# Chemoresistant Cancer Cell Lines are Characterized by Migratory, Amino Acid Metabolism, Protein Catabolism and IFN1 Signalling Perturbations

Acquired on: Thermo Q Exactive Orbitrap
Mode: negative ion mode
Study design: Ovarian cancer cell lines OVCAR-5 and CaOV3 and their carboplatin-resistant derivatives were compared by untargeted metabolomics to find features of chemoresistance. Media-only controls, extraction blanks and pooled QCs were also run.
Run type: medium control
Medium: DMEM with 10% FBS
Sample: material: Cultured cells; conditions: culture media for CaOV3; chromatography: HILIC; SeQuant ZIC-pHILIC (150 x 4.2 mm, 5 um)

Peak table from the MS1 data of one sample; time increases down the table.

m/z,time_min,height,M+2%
664.510,6.95,2.2e5,-
293.176,6.97,1.3e6,-
301.767,6.97,1.2e6,-
488.643,6.97,1.1e6,-
567.556,6.97,9.1e5,-
394.695,6.97,8.8e5,-
654.490,6.97,8.7e5,-
492.594,6.97,8.7e5,-
494.592,6.97,8.2e5,-
490.597,6.97,7.9e5,-
292.800,6.97,6.2e5,-
171.102,6.97,5.9e5,-
404.742,6.97,5.7e5,-
743.423,6.97,5.0e5,-
483.627,6.97,4.6e5,-
739.431,6.97,4.5e5,-
481.629,6.97,3.8e5,-
488.600,6.97,3.8e5,-
583.524,6.97,3.6e5,-
579.528,6.97,3.5e5,-
453.207,6.97,3.4e5,-
496.589,6.97,3.4e5,-
479.658,6.97,3.2e5,-
775.438,6.97,3.1e5,-
569.554,6.97,2.9e5,-
485.625,6.97,2.8e5,-
658.486,6.97,2.8e5,-
648.496,6.97,2.7e5,-
843.620,6.97,2.6e5,-
473.310,6.97,2.4e5,-
177.092,6.97,2.3e5,-
276.774,6.97,2.2e5,-
193.050,6.97,2.1e5,-
296.780,6.97,2.0e5,-
399.710,6.98,1.8e6,-
303.764,6.98,1.7e6,-
203.869,6.98,1.6e6,-
297.816,6.98,1.4e6,-
294.797,6.98,1.1e6,-
652.492,6.98,1.0e6,-
392.697,6.98,9.5e5,-
178.873,6.98,9.4e5,-
650.494,6.98,7.8e5,-
390.726,6.98,7.8e5,-
465.662,6.98,7.6e5,-
281.059,6.98,7.0e5,-
577.575,6.98,6.3e5,-
181.991,6.98,5.9e5,-
575.578,6.98,5.8e5,-
656.488,6.98,5.7e5,-
495.673,6.98,4.0e5,-
303.792,6.98,3.8e5,-
396.693,6.98,3.8e5,-
481.657,6.98,3.6e5,-
493.675,6.98,3.5e5,-
467.660,6.98,3.5e5,-
241.217,6.98,3.3e5,-
308.796,6.98,3.2e5,-
402.744,6.98,3.1e5,-
225.077,6.98,2.9e5,-
572.558,6.98,2.8e5,-
491.676,6.98,2.8e5,-
668.508,6.98,2.6e5,-
312.792,6.98,2.3e5,-
584.606,6.98,2.2e5,-
570.596,6.98,2.2e5,-
180.033,6.98,2.0e5,-
132.929,6.98,2.0e5,-
223.860,6.98,1.8e5,-
374.731,7.00,1.5e6,-
205.866,7.00,1.5e6,-
305.762,7.00,1.0e6,-
296.797,7.00,6.6e5,-
228.204,7.00,5.7e5,-
130.931,7.00,5.2e5,-
741.424,7.00,5.0e5,-
386.749,7.00,4.9e5,-
383.737,7.00,3.7e5,-
91.939,7.00,3.7e5,-
388.727,7.00,3.2e5,-
289.796,7.00,2.9e5,-
761.478,7.00,2.7e5,-
91.022,7.00,2.7e5,-
535.310,7.00,2.5e5,-
561.604,7.00,2.4e5,-
777.441,7.00,2.2e5,-
487.305,7.00,2.0e5,-
129.092,7.00,1.7e5,-
376.729,7.02,1.3e6,-
448.306,7.02,9.6e5,-
527.344,7.02,8.8e5,-
219.863,7.02,6.6e5,-
241.072,7.02,6.5e5,-
753.510,7.02,5.2e5,-
310.794,7.02,4.4e5,-
210.863,7.02,4.3e5,-
461.666,7.02,3.7e5,-
832.355,7.02,2.0e5,-
242.186,7.03,1.8e6,-
241.996,7.03,1.4e6,-
288.156,7.03,1.4e6,-
372.733,7.03,1.1e6,-
454.664,7.03,8.3e5,-
110.024,7.03,8.3e5,-
142.051,7.03,6.7e5,-
470.677,7.03,5.9e5,-
135.971,7.03,2.7e5,-
643.526,7.03,2.6e5,-
227.092,7.03,2.6e5,-
213.186,7.03,1.9e5,-
105.932,7.03,1.9e5,-
149.060,7.05,1.2e6,-
151.007,7.05,9.6e5,-
242.994,7.05,8.3e5,-
157.087,7.05,7.9e5,-
134.007,7.05,6.5e5,-
287.161,7.05,5.7e5,-
221.861,7.05,5.4e5,-
189.113,7.05,4.9e5,-
164.035,7.05,3.9e5,-
228.160,7.05,3.9e5,-
218.046,7.05,3.9e5,-
966.668,7.05,2.4e5,-
479.629,7.05,2.2e5,-
323.106,7.06,1.9e6,-
137.027,7.06,1.2e6,-
447.128,7.06,1.0e6,-
131.071,7.06,1.0e6,-
407.279,7.06,1.0e6,-
165.055,7.06,8.6e5,-
226.017,7.06,7.3e5,-
238.108,7.06,7.1e5,-
823.394,7.06,6.8e5,-
213.076,7.06,5.8e5,-
173.118,7.06,5.3e5,-
185.081,7.06,5.1e5,-
173.082,7.06,4.5e5,-
159.066,7.06,3.9e5,-
174.056,7.06,3.7e5,-
164.900,7.06,3.2e5,-
169.087,7.06,2.6e5,-
221.154,7.06,2.2e5,-
199.097,7.06,2.2e5,-
579.215,7.08,1.7e6,-
414.969,7.08,1.5e6,-
367.729,7.08,1.5e6,-
237.124,7.08,1.2e6,-
299.113,7.08,9.2e5,-
193.007,7.08,8.8e5,-
464.301,7.08,8.2e5,-
190.051,7.08,8.2e5,-
136.863,7.08,6.8e5,-
236.997,7.08,6.0e5,-
115.040,7.08,6.0e5,-
273.132,7.08,5.9e5,-
390.699,7.08,4.9e5,-
415.048,7.08,4.6e5,-
272.124,7.08,4.6e5,-
226.877,7.08,4.0e5,-
162.902,7.08,4.0e5,-
89.490,7.08,3.5e5,-
229.061,7.08,3.2e5,-
159.056,7.08,3.1e5,-
477.627,7.08,3.0e5,-
292.784,7.08,2.7e5,-
547.592,7.08,2.4e5,-
157.050,7.09,1.8e6,-
769.025,7.09,1.4e6,71
724.131,7.09,1.4e6,-
363.733,7.09,1.3e6,-
132.868,7.09,1.2e6,-
155.035,7.09,1.2e6,-
707.103,7.09,1.2e6,-
275.103,7.09,1.0e6,-
143.071,7.09,9.6e5,-
231.589,7.09,8.5e5,-
399.666,7.09,8.3e5,-
375.030,7.09,8.0e5,-
416.968,7.09,8.0e5,-
409.236,7.09,7.7e5,-
88.263,7.09,7.5e5,-
105.001,7.09,6.5e5,-
729.085,7.09,6.5e5,-
128.084,7.09,6.2e5,-
452.944,7.09,5.7e5,-
187.097,7.09,5.3e5,-
407.656,7.09,4.9e5,-
435.251,7.09,4.9e5,-
159.102,7.09,4.7e5,-
452.665,7.09,4.7e5,-
450.946,7.09,4.5e5,-
133.992,7.09,4.0e5,-
239.140,7.09,3.2e5,-
372.155,7.09,3.0e5,-
201.113,7.09,2.9e5,-
159.030,7.09,2.8e5,-
407.219,7.09,2.8e5,-
93.034,7.09,2.6e5,-
155.071,7.09,1.9e5,-
92.067,7.09,1.8e5,-
134.061,7.11,1.8e6,-
328.151,7.11,1.8e6,-
211.058,7.11,1.7e6,-
172.040,7.11,1.6e6,-
423.122,7.11,1.4e6,-
129.055,7.11,1.4e6,-
526.186,7.11,1.3e6,-
144.045,7.11,1.0e6,-
357.061,7.11,9.7e5,-
255.113,7.11,8.7e5,-
173.045,7.11,8.0e5,-
267.090,7.11,6.6e5,-
247.028,7.11,5.8e5,-
369.727,7.11,5.7e5,-
243.160,7.11,5.4e5,-
199.061,7.11,4.4e5,-
298.691,7.11,4.0e5,-
185.045,7.11,3.8e5,-
234.761,7.11,2.8e5,-
229.038,7.11,2.5e5,-
187.061,7.11,2.2e5,-
180.033,7.11,2.1e5,-
241.083,7.12,1.5e6,-
144.066,7.12,1.1e6,-
182.013,7.12,5.9e5,-
298.190,7.12,5.4e5,-
372.786,7.12,4.6e5,-
242.012,7.12,3.3e5,-
170.082,7.12,2.5e5,-
137.083,7.12,2.4e5,-
283.854,7.14,7.6e5,-
370.788,7.14,2.9e5,-
285.851,7.14,2.4e5,-
374.783,7.14,2.3e5,-
265.887,7.15,2.0e5,-
257.238,7.17,1.7e5,-
634.347,7.18,2.0e5,-
159.886,7.21,3.0e5,-
205.858,7.21,2.2e5,-
196.832,7.21,2.1e5,-
290.013,7.21,2.1e5,-
382.701,7.23,4.0e5,-
321.784,7.23,2.8e5,-
136.928,7.23,2.5e5,-
189.873,7.23,1.7e5,-
176.867,7.24,5.4e5,-
189.068,7.24,3.8e5,-
243.054,7.24,1.9e5,-
379.142,7.26,2.4e5,-
216.795,7.27,2.4e5,-
143.035,7.29,4.2e5,-
141.920,7.29,3.8e5,-
205.800,7.29,3.5e5,-
294.710,7.29,3.2e5,-
591.343,7.29,2.2e5,-
294.828,7.29,1.9e5,-
98.934,7.30,1.8e6,-
452.665,7.30,1.8e5,-
232.851,7.32,7.0e5,-
578.331,7.32,1.9e5,-
205.806,7.35,2.4e5,-
384.700,7.36,9.1e5,-
230.853,7.36,7.8e5,-
577.327,7.36,4.9e5,-
87.045,7.36,4.5e5,-
294.179,7.36,2.5e5,-
124.991,7.36,2.4e5,-
292.733,7.36,2.3e5,-
389.691,7.38,1.4e6,-
248.819,7.38,2.5e5,-
394.660,7.38,2.1e5,-
178.866,7.39,4.5e5,-
234.849,7.39,2.2e5,-
146.054,7.39,1.8e5,-
435.005,7.39,1.8e5,-
581.526,7.39,1.7e5,-
178.018,7.41,1.7e6,-
205.794,7.45,2.1e5,-
203.797,7.45,1.8e5,-
143.919,7.45,1.7e5,-
138.056,7.47,4.8e5,-
147.066,7.47,4.7e5,-
169.098,7.47,4.5e5,-
194.834,7.47,1.9e5,-
296.798,7.49,2.8e5,-
305.728,7.50,2.6e5,-
137.035,7.52,4.5e5,-
203.814,7.52,3.6e5,-
267.090,7.53,5.7e5,-
203.860,7.55,1.7e5,-
325.043,7.56,2.0e5,-
89.024,7.58,1.8e6,-
310.111,7.58,1.7e5,-
133.041,7.59,4.6e5,-
188.870,7.59,3.4e5,-
537.932,7.59,2.7e5,-
388.727,7.59,1.8e5,-
99.045,7.59,1.7e5,-
205.805,7.61,2.5e5,-
193.062,7.61,2.1e5,-
203.808,7.61,1.8e5,-
414.025,7.62,2.4e5,-
203.819,7.62,2.1e5,-
85.029,7.64,3.8e5,-
207.865,7.65,1.9e5,-
234.761,7.65,1.9e5,-
123.897,7.65,1.9e5,-
144.030,7.67,5.4e5,-
213.012,7.67,2.1e5,-
289.796,7.67,1.8e5,-
153.052,7.67,1.8e5,-
176.056,7.68,4.4e5,-
385.722,7.68,1.9e5,-
205.800,7.70,3.0e5,-
203.802,7.70,2.2e5,-
680.370,7.70,2.1e5,-
203.860,7.70,1.9e5,-
247.998,7.71,7.9e5,-
150.056,7.71,6.7e5,-
703.209,7.71,2.8e5,-
377.102,7.73,4.9e5,-
265.965,7.73,3.9e5,-
872.548,7.73,1.8e5,-
228.033,7.74,9.4e5,-
249.997,7.74,3.6e5,-
294.730,7.74,3.2e5,-
175.549,7.74,3.1e5,-
267.962,7.74,2.9e5,-
539.930,7.74,2.2e5,-
520.175,7.74,2.2e5,-
296.728,7.74,2.1e5,-
164.071,7.74,1.8e5,-
177.022,7.76,1.6e6,-
204.033,7.76,8.5e5,-
371.218,7.76,4.6e5,-
178.047,7.76,3.7e5,-
307.924,7.76,3.1e5,-
203.819,7.76,2.5e5,-
675.388,7.77,1.1e6,-
427.138,7.77,8.0e5,-
394.660,7.77,2.1e5,-
198.864,7.79,1.2e6,-
560.137,7.79,5.3e5,-
305.926,7.79,3.2e5,-
292.733,7.79,2.2e5,-
306.104,7.79,1.9e5,-
189.873,7.79,1.7e5,-
436.102,7.82,7.5e5,-
111.020,7.82,5.7e5,-
212.861,7.82,3.6e5,-
434.195,7.82,2.8e5,-
677.393,7.82,2.0e5,-
227.067,7.83,6.2e5,-
255.088,7.83,4.8e5,-
203.808,7.83,2.6e5,-
154.087,7.83,2.1e5,-
480.622,7.83,1.9e5,-
174.077,7.85,1.9e5,-
886.531,7.86,7.2e5,-
357.100,7.86,2.1e5,-
218.114,7.86,1.8e5,-
239.139,7.86,1.8e5,-
133.991,7.88,1.7e6,-
292.010,7.88,2.4e5,-
646.384,7.89,8.2e5,-
287.961,7.89,2.8e5,-
196.832,7.89,1.9e5,-
586.327,7.91,6.2e5,-
188.092,7.91,2.2e5,-
100.040,7.91,2.1e5,-
872.551,7.91,2.0e5,-
195.052,7.91,1.8e5,-
479.196,7.92,1.7e6,-
275.803,7.92,2.6e5,-
392.663,7.94,2.2e5,-
119.976,7.95,2.2e5,-
177.040,7.95,1.7e5,-
227.997,7.95,1.7e5,-
114.932,7.99,1.7e5,-
281.249,7.99,1.7e5,-
303.730,8.00,3.8e5,-
294.792,8.00,2.4e5,-
408.123,8.02,3.4e5,-
239.094,8.03,2.4e5,-
168.050,8.03,2.3e5,-
194.834,8.05,1.8e5,-
136.928,8.05,1.8e5,-
164.035,8.06,3.9e5,-
203.558,8.06,2.7e5,-
230.766,8.06,2.0e5,-
145.014,8.08,2.3e5,-
650.495,8.08,1.9e5,-
154.014,8.08,1.9e5,-
257.994,8.08,1.7e5,-
562.189,8.08,1.7e5,-
161.884,8.11,2.2e5,-
89.024,8.12,1.9e6,-
297.766,8.12,8.0e5,-
516.329,8.12,3.6e5,-
250.817,8.12,3.3e5,-
